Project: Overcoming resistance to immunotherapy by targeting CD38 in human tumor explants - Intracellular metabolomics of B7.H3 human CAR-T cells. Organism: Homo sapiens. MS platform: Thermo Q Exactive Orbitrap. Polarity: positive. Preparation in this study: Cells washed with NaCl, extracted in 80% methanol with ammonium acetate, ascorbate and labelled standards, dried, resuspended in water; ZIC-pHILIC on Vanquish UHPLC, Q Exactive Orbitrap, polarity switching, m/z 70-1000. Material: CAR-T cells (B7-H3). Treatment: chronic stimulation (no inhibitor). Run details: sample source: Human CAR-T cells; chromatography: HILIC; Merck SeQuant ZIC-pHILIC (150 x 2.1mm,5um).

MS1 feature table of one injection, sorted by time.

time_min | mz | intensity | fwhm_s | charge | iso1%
9.30 | 73.790 | 3.1e5 | 13 | - | -
9.30 | 198.088 | 3.0e5 | 28 | - | -
9.32 | 209.077 | 9.5e5 | 14 | - | -
9.32 | 353.082 | 8.7e5 | 13 | - | -
9.34 | 136.062 | 9.5e5 | 17 | - | -
9.34 | 542.070 | 4.7e5 | 13 | - | -
9.34 | 139.018 | 3.6e5 | 138 | - | -
9.34 | 130.090 | 3.2e5 | 10 | - | -
9.36 | 147.085 | 4.5e5 | 13 | - | -
9.36 | 130.057 | 4.4e5 | 13 | - | -
9.36 | 126.026 | 3.8e5 | 10 | - | -
9.38 | 167.049 | 1.2e6 | 12 | - | -
9.38 | 773.078 | 4.9e5 | 7 | - | -
9.38 | 127.022 | 3.0e5 | 12 | - | -
9.38 | 200.103 | 2.8e5 | 36 | - | -
9.40 | 169.986 | 1.5e6 | 18 | - | -
9.40 | 251.037 | 1.1e6 | 9 | - | -
9.40 | 398.034 | 9.4e5 | 10 | - | -
9.40 | 523.049 | 8.2e5 | 9 | - | -
9.40 | 157.061 | 5.6e5 | 20 | - | -
9.40 | 156.113 | 5.3e5 | 27 | - | -
9.40 | 108.012 | 4.4e5 | 12 | - | -
9.40 | 403.147 | 4.2e5 | 13 | - | -
9.40 | 143.049 | 3.7e5 | 12 | - | -
9.40 | 174.040 | 3.6e5 | 42 | - | -
9.40 | 501.067 | 3.4e5 | 6 | - | -
9.42 | 148.004 | 1.8e6 | 14 | - | -
9.42 | 420.016 | 3.2e5 | 10 | - | -
9.42 | 278.087 | 3.1e5 | 19 | - | -
9.44 | 139.087 | 2.3e6 | 27 | 1 | 8
9.44 | 116.034 | 9.5e5 | 9 | - | -
9.44 | 268.103 | 9.0e5 | 9 | - | -
9.44 | 461.068 | 3.0e5 | 12 | - | -
9.44 | 273.019 | 2.8e5 | 9 | - | -
9.46 | 87.055 | 1.2e6 | 9 | - | -
9.46 | 298.040 | 6.9e5 | 10 | - | -
9.46 | 346.125 | 6.1e5 | 13 | - | -
9.46 | 202.083 | 4.5e5 | 12 | - | -
9.46 | 263.003 | 3.8e5 | 12 | - | -
9.46 | 442.090 | 3.8e5 | 12 | - | -
9.46 | 457.158 | 3.4e5 | 13 | - | -
9.46 | 177.040 | 2.9e5 | 8 | - | -
9.46 | 548.127 | 2.8e5 | 10 | - | -
9.48 | 155.043 | 1.6e6 | 9 | - | -
9.48 | 445.094 | 1.3e6 | 12 | 1 | 19
9.48 | 365.106 | 6.2e5 | 10 | - | -
9.48 | 254.114 | 4.9e5 | 37 | - | -
9.48 | 176.103 | 4.1e5 | 12 | - | -
9.48 | 199.072 | 3.2e5 | 14 | - | -
9.48 | 302.995 | 2.7e5 | 12 | - | -
9.50 | 136.087 | 1.1e6 | 31 | - | -
9.50 | 473.121 | 5.4e5 | 9 | - | -
9.53 | 285.070 | 1.9e6 | 12 | 1 | 8
9.53 | 221.004 | 6.3e5 | 14 | - | -
9.53 | 227.067 | 4.5e5 | 10 | - | -
9.53 | 219.996 | 3.6e5 | 12 | - | -
9.53 | 190.071 | 2.9e5 | 14 | - | -
9.53 | 367.062 | 2.8e5 | 10 | - | -
9.53 | 320.109 | 2.8e5 | 23 | - | -
9.55 | 128.071 | 4.8e5 | 13 | - | -
9.57 | 245.077 | 2.0e6 | 16 | 1 | 8
9.57 | 213.087 | 1.1e6 | 35 | - | -
9.57 | 237.108 | 7.8e5 | 15 | - | -
9.57 | 293.098 | 7.2e5 | 22 | - | -
9.57 | 177.087 | 3.4e5 | 27 | - | -
9.57 | 101.060 | 3.3e5 | 10 | - | -
9.59 | 227.114 | 1.6e6 | 13 | - | -
9.59 | 339.104 | 1.5e6 | 16 | 1 | 12
9.59 | 100.087 | 1.3e6 | 23 | - | -
9.59 | 203.114 | 4.6e5 | 9 | - | -
9.59 | 229.082 | 3.9e5 | 20 | - | -
9.59 | 342.103 | 3.8e5 | 16 | - | -
9.59 | 325.065 | 3.7e5 | 13 | - | -
9.61 | 144.077 | 2.5e6 | 19 | 1 | 6
9.61 | 246.109 | 1.8e6 | 15 | 1 | 10
9.61 | 213.048 | 8.3e5 | 14 | - | -
9.61 | 144.066 | 3.6e5 | 19 | - | -
9.61 | 272.088 | 3.2e5 | 14 | - | -
9.63 | 162.076 | 1.5e6 | 15 | - | -
9.63 | 303.083 | 1.2e6 | 13 | 1 | 13
9.63 | 200.056 | 5.1e5 | 17 | - | -
9.63 | 361.086 | 3.8e5 | 15 | - | -
9.63 | 267.098 | 3.4e5 | 10 | - | -
9.63 | 425.045 | 2.9e5 | 20 | - | -
9.65 | 188.056 | 5.6e5 | 13 | - | -
9.69 | 295.114 | 9.6e5 | 22 | 1 | 12
9.69 | 139.050 | 8.3e5 | 13 | - | -
9.69 | 164.085 | 6.3e5 | 13 | - | -
9.69 | 128.954 | 4.1e5 | 28 | - | -
9.69 | 233.059 | 3.4e5 | 10 | - | -
9.71 | 333.077 | 1.1e6 | 10 | - | -
9.71 | 384.115 | 8.9e5 | 10 | - | -
9.71 | 250.093 | 7.8e5 | 28 | - | -
9.71 | 199.144 | 7.7e5 | 12 | - | -
9.71 | 150.076 | 7.2e5 | 10 | - | -
9.71 | 346.047 | 6.9e5 | 12 | - | -
9.71 | 79.043 | 6.7e5 | 9 | - | -
9.71 | 217.082 | 6.5e5 | 23 | - | -
9.71 | 465.170 | 5.6e5 | 10 | - | -
9.71 | 179.049 | 4.6e5 | 13 | - | -
9.71 | 115.076 | 4.3e5 | 80 | - | -
9.71 | 298.097 | 3.9e5 | 14 | - | -
9.71 | 203.067 | 3.0e5 | 12 | - | -
9.71 | 305.098 | 2.8e5 | 22 | - | -
9.71 | 155.046 | 2.6e5 | 16 | - | -
9.73 | 76.039 | 1.5e6 | 10 | - | -
9.73 | 118.065 | 6.3e5 | 86 | - | -
9.73 | 269.077 | 3.3e5 | 12 | - | -
9.73 | 204.098 | 3.2e5 | 16 | - | -
9.73 | 236.124 | 3.1e5 | 16 | - | -
9.73 | 118.061 | 2.8e5 | 8 | - | -
9.73 | 307.114 | 2.7e5 | 10 | - | -
9.75 | 315.154 | 1.1e6 | 10 | - | -
9.75 | 252.108 | 4.9e5 | 8 | - | -
9.75 | 364.124 | 3.5e5 | 21 | - | -
9.77 | 238.045 | 2.1e6 | 10 | - | -
9.77 | 234.077 | 2.1e6 | 71 | - | -
9.77 | 242.077 | 6.9e5 | 8 | - | -
9.77 | 403.146 | 5.7e5 | 9 | - | -
9.77 | 260.027 | 4.5e5 | 12 | - | -
9.77 | 343.190 | 4.3e5 | 13 | - | -
9.77 | 193.134 | 3.1e5 | 29 | - | -
9.77 | 375.151 | 3.1e5 | 12 | - | -
9.77 | 253.166 | 2.8e5 | 31 | - | -
9.77 | 213.094 | 2.8e5 | 42 | - | -
9.79 | 198.053 | 1.0e6 | 10 | - | -
9.79 | 250.051 | 5.5e5 | 44 | - | -
9.79 | 320.037 | 5.3e5 | 10 | - | -
9.79 | 168.069 | 3.4e5 | 13 | - | -
9.79 | 178.123 | 2.7e5 | 168 | - | -
9.80 | 212.104 | 9.5e5 | 52 | - | -
9.80 | 227.103 | 7.7e5 | 25 | - | -
9.80 | 142.098 | 6.8e5 | 10 | - | -
9.80 | 254.125 | 5.9e5 | 23 | - | -
9.80 | 427.151 | 2.6e5 | 7 | - | -
9.82 | 107.066 | 7.0e5 | 13 | - | -
9.82 | 399.130 | 5.6e5 | 8 | - | -
9.82 | 244.129 | 5.4e5 | 23 | - | -
9.82 | 130.055 | 3.6e5 | 9 | - | -
9.84 | 184.090 | 7.0e5 | 12 | - | -
9.84 | 184.056 | 4.9e5 | 13 | - | -
9.84 | 177.090 | 3.2e5 | 13 | - | -
9.86 | 171.077 | 1.9e6 | 14 | - | -
9.86 | 153.071 | 7.8e5 | 12 | - | -
9.86 | 131.034 | 5.3e5 | 10 | - | -
9.88 | 159.077 | 1.7e6 | 14 | - | -
9.88 | 222.030 | 1.3e6 | 12 | - | -
9.88 | 395.162 | 1.1e6 | 10 | - | -
9.88 | 89.055 | 9.9e5 | 10 | - | -
9.88 | 149.058 | 9.0e5 | 12 | - | -
9.88 | 167.082 | 8.8e5 | 48 | - | -
9.88 | 156.042 | 8.7e5 | 13 | - | -
9.88 | 427.107 | 6.6e5 | 9 | - | -
9.88 | 166.027 | 4.1e5 | 15 | - | -
9.88 | 250.119 | 3.5e5 | 15 | - | -
9.88 | 361.059 | 3.3e5 | 8 | - | -
9.88 | 226.038 | 3.2e5 | 16 | - | -
9.88 | 202.978 | 3.1e5 | 14 | - | -
9.90 | 176.103 | 1.8e6 | 14 | 1 | 8
9.90 | 257.077 | 1.6e6 | 19 | 1 | 13
9.90 | 284.033 | 8.0e5 | 13 | - | -
9.90 | 366.025 | 5.6e5 | 13 | - | -
9.90 | 375.091 | 4.6e5 | 10 | - | -
9.90 | 148.013 | 4.2e5 | 7 | - | -
9.90 | 353.109 | 3.8e5 | 8 | - | -
9.92 | 192.025 | 1.2e6 | 14 | - | -
9.92 | 263.050 | 1.0e6 | 14 | - | -
9.92 | 184.009 | 7.8e5 | 14 | - | -
9.92 | 184.058 | 5.3e5 | 13 | - | -
9.92 | 232.093 | 4.5e5 | 29 | - | -
9.92 | 184.102 | 4.0e5 | 10 | - | -
9.92 | 184.043 | 3.9e5 | 7 | - | -
9.92 | 747.470 | 2.9e5 | 14 | - | -
9.94 | 184.087 | 6.7e5 | 16 | - | -
9.94 | 815.604 | 5.2e5 | 15 | - | -
9.96 | 142.098 | 8.5e5 | 15 | - | -
9.96 | 183.125 | 5.6e5 | 49 | - | -
9.96 | 130.098 | 4.5e5 | 36 | - | -
9.96 | 214.100 | 3.5e5 | 56 | - | -
9.98 | 185.111 | 6.3e5 | 15 | - | -
9.98 | 220.082 | 4.5e5 | 76 | - | -
9.98 | 337.136 | 3.9e5 | 12 | - | -
9.98 | 275.124 | 3.4e5 | 29 | - | -
9.98 | 113.071 | 3.1e5 | 23 | - | -
10.00 | 560.080 | 8.0e5 | 14 | - | -
10.00 | 504.181 | 6.8e5 | 13 | 1 | 33
10.00 | 482.199 | 6.3e5 | 12 | 1 | 20
10.00 | 164.056 | 6.3e5 | 21 | - | -
10.00 | 747.554 | 3.6e5 | 8 | - | -
10.02 | 160.108 | 9.8e5 | 37 | - | -
10.04 | 212.065 | 1.6e6 | 14 | - | -
10.04 | 190.083 | 1.2e6 | 15 | - | -
10.04 | 88.040 | 1.2e6 | 9 | - | -
10.04 | 263.088 | 1.0e6 | 12 | - | -
10.04 | 86.097 | 1.0e6 | 28 | - | -
10.04 | 329.062 | 8.3e5 | 23 | - | -
10.04 | 357.141 | 7.7e5 | 19 | - | -
10.04 | 228.038 | 6.0e5 | 17 | - | -
10.04 | 116.034 | 5.7e5 | 9 | - | -
10.04 | 92.047 | 4.9e5 | 9 | - | -
10.04 | 339.130 | 4.5e5 | 19 | - | -
10.04 | 358.123 | 4.5e5 | 12 | - | -
10.04 | 178.009 | 4.1e5 | 8 | - | -
10.04 | 336.140 | 4.0e5 | 10 | - | -
10.04 | 306.130 | 4.0e5 | 25 | - | -
10.04 | 155.101 | 3.5e5 | 25 | - | -
10.04 | 274.116 | 3.0e5 | 22 | - | -
10.04 | 214.083 | 2.9e5 | 14 | - | -
10.06 | 275.088 | 1.7e6 | 19 | 1 | 13
10.06 | 271.104 | 2.9e5 | 19 | - | -
10.07 | 74.024 | 3.6e5 | 13 | - | -
10.09 | 98.984 | 1.5e6 | 12 | - | -
10.09 | 195.003 | 8.6e5 | 10 | - | -
10.09 | 244.093 | 8.3e5 | 17 | - | -
10.09 | 450.020 | 8.0e5 | 13 | - | -
10.09 | 140.011 | 7.1e5 | 9 | - | -
10.09 | 216.985 | 5.2e5 | 10 | - | -
10.09 | 355.146 | 3.3e5 | 9 | - | -
10.09 | 815.513 | 2.9e5 | 15 | - | -
10.09 | 298.977 | 2.8e5 | 8 | - | -
10.11 | 256.094 | 1.2e6 | 31 | - | -
10.11 | 166.064 | 9.7e5 | 7 | - | -
10.11 | 166.059 | 4.6e5 | 24 | - | -
10.11 | 261.072 | 3.2e5 | 10 | - | -
10.11 | 343.075 | 2.7e5 | 15 | - | -
10.13 | 146.093 | 4.6e5 | 44 | - | -
10.15 | 310.114 | 3.8e5 | 12 | - | -
10.15 | 176.082 | 3.7e5 | 14 | - | -
10.17 | 293.098 | 1.3e6 | 12 | - | -
10.17 | 277.103 | 4.9e5 | 43 | - | -
10.17 | 301.053 | 3.8e5 | 15 | - | -
10.19 | 250.093 | 8.8e5 | 23 | - | -
10.19 | 112.051 | 3.9e5 | 17 | - | -
10.19 | 348.071 | 3.7e5 | 28 | - | -
10.19 | 279.159 | 3.5e5 | 197 | - | -
10.19 | 116.082 | 3.3e5 | 23 | - | -
10.19 | 190.098 | 3.1e5 | 31 | - | -
10.21 | 166.063 | 1.7e6 | 13 | - | -
10.21 | 511.098 | 4.4e5 | 9 | - | -
10.21 | 229.130 | 3.7e5 | 36 | - | -
10.23 | 302.099 | 2.1e6 | 19 | 1 | 15
10.23 | 188.053 | 2.0e6 | 10 | - | -
10.23 | 236.124 | 6.1e5 | 13 | - | -
10.23 | 169.098 | 5.0e5 | 21 | - | -
10.23 | 281.098 | 4.6e5 | 15 | - | -
10.23 | 146.166 | 3.3e5 | 57 | - | -
10.23 | 171.124 | 3.1e5 | 14 | - | -
10.25 | 146.981 | 9.0e5 | 51 | - | -
10.25 | 199.072 | 8.4e5 | 22 | - | -
10.25 | 361.103 | 6.8e5 | 9 | - | -
10.27 | 270.045 | 2.5e6 | 20 | - | -
10.27 | 383.085 | 7.9e5 | 9 | - | -
10.27 | 269.049 | 6.5e5 | 19 | - | -
10.27 | 348.022 | 4.0e5 | 19 | - | -
10.27 | 377.159 | 3.6e5 | 8 | - | -
10.27 | 171.149 | 3.2e5 | 467 | - | -
10.27 | 314.009 | 3.0e5 | 17 | - | -
10.29 | 608.090 | 2.0e6 | 14 | 1 | 20
10.29 | 210.035 | 1.2e6 | 15 | - | -
10.29 | 167.068 | 1.1e6 | 19 | - | -
10.29 | 114.066 | 1.1e6 | 10 | - | -
10.29 | 244.049 | 8.2e5 | 15 | - | -
10.29 | 292.027 | 6.7e5 | 19 | - | -
10.29 | 339.121 | 6.6e5 | 12 | - | -
10.29 | 205.082 | 6.1e5 | 14 | - | -
10.29 | 192.068 | 5.6e5 | 17 | - | -
10.29 | 212.044 | 5.4e5 | 9 | - | -
10.29 | 132.077 | 3.6e5 | 14 | - | -
10.29 | 324.060 | 2.7e5 | 13 | - | -
10.29 | 370.004 | 2.6e5 | 14 | - | -
10.31 | 245.113 | 6.9e5 | 13 | - | -
10.31 | 630.072 | 6.1e5 | 13 | 1 | 26
10.31 | 276.119 | 6.0e5 | 23 | - | -
10.31 | 773.153 | 4.8e5 | 9 | - | -
10.31 | 652.054 | 2.9e5 | 12 | - | -
10.31 | 72.044 | 2.7e5 | 21 | - | -
10.31 | 615.155 | 2.7e5 | 10 | - | -
10.33 | 190.119 | 9.0e5 | 15 | - | -
10.33 | 204.087 | 8.3e5 | 14 | - | -
10.36 | 295.114 | 8.6e5 | 42 | - | -
10.36 | 166.014 | 5.6e5 | 19 | - | -
10.36 | 138.055 | 4.9e5 | 16 | - | -
10.38 | 320.109 | 1.9e6 | 14 | 1 | 12
10.38 | 166.079 | 1.5e6 | 9 | - | -
10.38 | 206.114 | 5.4e5 | 23 | - | -
10.38 | 198.040 | 4.0e5 | 13 | - | -
10.38 | 241.155 | 3.6e5 | 417 | - | -
10.38 | 166.084 | 2.8e5 | 17 | - | -
10.40 | 144.982 | 1.8e6 | 174 | - | -
10.40 | 212.056 | 4.8e5 | 13 | - | -
10.40 | 166.082 | 4.7e5 | 22 | - | -
10.40 | 245.077 | 4.1e5 | 37 | - | -
10.40 | 747.637 | 4.0e5 | 8 | - | -
10.40 | 259.056 | 2.7e5 | 9 | - | -
10.44 | 303.083 | 1.4e6 | 16 | 1 | 16
10.44 | 451.008 | 3.1e5 | 22 | - | -
10.46 | 289.067 | 5.9e5 | 9 | - | -
10.46 | 386.120 | 4.5e5 | 14 | - | -
10.48 | 191.067 | 1.1e6 | 15 | - | -
10.48 | 351.044 | 9.7e5 | 10 | 1 | 12
10.48 | 262.104 | 6.1e5 | 28 | - | -
10.48 | 360.102 | 5.4e5 | 16 | - | -
10.48 | 174.998 | 5.2e5 | 26 | - | -
10.48 | 173.056 | 4.2e5 | 16 | - | -
10.48 | 155.045 | 3.3e5 | 15 | - | -
10.50 | 285.072 | 1.4e6 | 9 | 1 | 11
10.50 | 255.009 | 9.1e5 | 24 | - | -
10.50 | 329.062 | 8.5e5 | 10 | - | -
10.50 | 137.071 | 5.8e5 | 31 | - | -
10.50 | 258.061 | 5.1e5 | 15 | - | -
10.50 | 257.077 | 4.9e5 | 13 | - | -
10.50 | 213.048 | 2.9e5 | 16 | - | -
10.50 | 469.019 | 2.7e5 | 17 | - | -
10.50 | 144.987 | 2.6e5 | 23 | - | -
10.52 | 210.061 | 1.5e6 | 13 | - | -
10.52 | 156.085 | 9.5e5 | 23 | - | -
10.52 | 228.098 | 7.1e5 | 34 | - | -
10.52 | 292.114 | 5.4e5 | 20 | - | -
10.52 | 109.076 | 4.2e5 | 28 | - | -
10.52 | 156.988 | 3.2e5 | 28 | - | -
10.52 | 255.109 | 2.8e5 | 23 | - | -
10.52 | 193.134 | 2.6e5 | 394 | - | -
10.54 | 192.051 | 1.1e6 | 15 | - | -
10.54 | 174.040 | 3.6e5 | 19 | - | -
10.54 | 143.082 | 3.1e5 | 29 | - | -
10.54 | 216.098 | 3.0e5 | 23 | - | -
10.56 | 278.087 | 6.1e5 | 19 | - | -
10.56 | 233.027 | 5.2e5 | 13 | - | -
10.56 | 235.093 | 4.0e5 | 15 | - | -
10.56 | 236.998 | 3.7e5 | 26 | - | -
10.56 | 212.104 | 3.7e5 | 9 | - | -
10.56 | 236.077 | 3.5e5 | 19 | - | -
10.56 | 332.045 | 3.1e5 | 15 | - | -
10.56 | 242.066 | 2.7e5 | 15 | - | -
10.58 | 271.028 | 1.6e6 | 10 | - | -
10.58 | 251.041 | 1.3e6 | 10 | - | -
10.58 | 248.042 | 8.4e5 | 10 | - | -
10.58 | 291.083 | 6.2e5 | 12 | - | -
10.58 | 296.098 | 4.7e5 | 23 | - | -
10.58 | 164.056 | 4.0e5 | 10 | - | -
10.58 | 263.013 | 3.2e5 | 12 | - | -
10.58 | 250.045 | 2.9e5 | 8 | - | -
10.60 | 127.050 | 8.9e5 | 19 | - | -
10.60 | 166.098 | 4.7e5 | 121 | - | -
10.63 | 142.027 | 1.3e6 | 13 | - | -
10.63 | 268.103 | 3.1e5 | 19 | - | -
10.63 | 248.088 | 3.1e5 | 27 | - | -
10.65 | 164.009 | 3.9e5 | 14 | - | -
10.67 | 201.051 | 5.8e5 | 10 | - | -
10.67 | 171.040 | 4.0e5 | 10 | - | -
10.69 | 338.077 | 4.1e5 | 11 | - | -
10.71 | 284.136 | 3.4e5 | 12 | - | -
10.71 | 76.076 | 2.6e5 | 26 | - | -
10.73 | 146.045 | 6.7e5 | 12 | - | -
10.75 | 230.134 | 3.4e5 | 12 | - | -
10.75 | 218.004 | 3.2e5 | 9 | - | -
10.77 | 247.140 | 1.6e6 | 13 | 1 | 11
10.79 | 145.061 | 6.3e5 | 12 | - | -
10.79 | 195.041 | 2.8e5 | 12 | - | -
10.81 | 161.056 | 4.6e5 | 13 | - | -
10.81 | 301.053 | 2.6e5 | 24 | - | -
10.83 | 124.087 | 2.0e6 | 161 | 1 | 7
10.83 | 335.074 | 7.3e5 | 9 | - | -
10.83 | 361.086 | 4.0e5 | 20 | - | -
10.83 | 294.130 | 2.9e5 | 28 | - | -
10.85 | 230.027 | 4.6e5 | 9 | - | -
10.85 | 273.072 | 4.3e5 | 14 | - | -
10.87 | 339.104 | 2.3e6 | 20 | 1 | 10
10.87 | 291.130 | 5.1e5 | 27 | - | -
10.87 | 766.932 | 3.4e5 | 11 | - | -
10.87 | 387.065 | 2.8e5 | 9 | - | -
10.89 | 369.055 | 2.0e6 | 12 | 1 | 13
10.89 | 236.124 | 6.7e5 | 15 | - | -
10.89 | 203.053 | 6.6e5 | 12 | - | -
10.91 | 571.000 | 1.4e6 | 17 | - | -
10.91 | 293.098 | 7.3e5 | 24 | - | -
10.91 | 510.009 | 5.2e5 | 14 | - | -
10.91 | 319.077 | 5.1e5 | 10 | - | -
10.91 | 710.037 | 4.9e5 | 10 | - | -
10.91 | 261.121 | 3.5e5 | 48 | - | -
10.93 | 567.971 | 3.4e5 | 14 | - | -
10.96 | 529.971 | 2.2e6 | 16 | 1 | 25
10.96 | 529.988 | 1.0e6 | 14 | - | -
10.96 | 447.068 | 6.2e5 | 12 | - | -
10.96 | 231.117 | 4.6e5 | 22 | - | -
10.96 | 617.698 | 4.1e5 | 23 | - | -
10.96 | 601.953 | 3.2e5 | 16 | - | -
10.96 | 767.009 | 3.2e5 | 24 | - | -
10.98 | 318.093 | 1.3e6 | 16 | 1 | 15
10.98 | 560.926 | 4.7e5 | 16 | - | -
10.98 | 712.152 | 3.4e5 | 41 | - | -
10.98 | 572.002 | 3.4e5 | 17 | - | -
10.98 | 324.059 | 2.9e5 | 11 | - | -
11.00 | 618.325 | 5.5e5 | 21 | - | -
11.02 | 766.547 | 4.7e5 | 14 | - | -
11.02 | 164.128 | 4.4e5 | 43 | - | -
11.02 | 712.223 | 2.9e5 | 31 | - | -
11.04 | 618.200 | 8.2e5 | 29 | - | -
11.04 | 346.088 | 7.7e5 | 23 | 1 | 13
11.04 | 185.092 | 7.7e5 | 37 | - | -
